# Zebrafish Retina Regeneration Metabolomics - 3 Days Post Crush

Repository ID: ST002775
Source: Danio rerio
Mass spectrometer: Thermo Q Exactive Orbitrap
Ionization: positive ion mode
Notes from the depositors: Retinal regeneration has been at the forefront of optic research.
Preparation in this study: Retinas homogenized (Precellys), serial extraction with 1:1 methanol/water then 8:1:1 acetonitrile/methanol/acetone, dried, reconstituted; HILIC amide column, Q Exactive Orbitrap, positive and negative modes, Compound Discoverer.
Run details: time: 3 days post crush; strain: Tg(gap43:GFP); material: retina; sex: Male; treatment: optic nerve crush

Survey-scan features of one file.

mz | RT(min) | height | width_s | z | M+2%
209.094 | 0.69 | 1.6e6 | 5 | - | -
172.169 | 0.69 | 1.5e6 | 7 | - | -
150.055 | 0.69 | 1.4e6 | 5 | - | -
134.060 | 0.69 | 1.4e6 | 4 | - | -
171.138 | 0.69 | 1.3e6 | 7 | - | -
349.294 | 0.69 | 1.3e6 | 3 | - | -
281.110 | 0.69 | 1.2e6 | 4 | - | -
305.268 | 0.69 | 1.2e6 | 4 | - | -
291.253 | 0.69 | 1.2e6 | 3 | - | -
277.201 | 0.69 | 9.1e5 | 7 | - | -
213.148 | 0.69 | 8.7e5 | 10 | - | -
239.128 | 0.69 | 7.1e5 | 14 | - | -
191.164 | 0.69 | 6.8e5 | 5 | - | -
322.295 | 0.69 | 6.3e5 | 5 | - | -
251.164 | 0.69 | 6.0e5 | 9 | - | -
113.096 | 0.69 | 4.3e5 | 8 | - | -
251.128 | 0.69 | 3.5e5 | 14 | - | -
410.347 | 0.71 | 2.9e6 | 3 | - | -
281.138 | 0.71 | 2.5e6 | 5 | - | -
205.085 | 0.71 | 2.5e6 | 5 | - | -
253.154 | 0.71 | 2.3e6 | 5 | - | -
186.058 | 0.71 | 1.7e6 | 4 | - | -
278.138 | 0.71 | 1.5e6 | 5 | - | -
297.106 | 0.71 | 1.3e6 | 4 | - | -
138.054 | 0.71 | 1.3e6 | 7 | - | -
331.284 | 0.71 | 1.2e6 | 4 | - | -
205.073 | 0.71 | 1.0e6 | 4 | - | -
335.279 | 0.71 | 9.9e5 | 3 | - | -
460.269 | 0.71 | 9.7e5 | 4 | - | -
267.159 | 0.71 | 8.8e5 | 8 | - | -
211.096 | 0.71 | 8.5e5 | 18 | - | -
111.044 | 0.71 | 8.3e5 | 9 | - | -
260.149 | 0.71 | 8.2e5 | 4 | - | -
239.164 | 0.71 | 8.0e5 | 9 | - | -
99.044 | 0.71 | 7.7e5 | 8 | - | -
355.284 | 0.71 | 7.4e5 | 4 | - | -
438.379 | 0.71 | 7.3e5 | 8 | - | -
155.070 | 0.71 | 7.2e5 | 10 | - | -
107.086 | 0.71 | 7.1e5 | 12 | - | -
255.159 | 0.71 | 6.4e5 | 9 | - | -
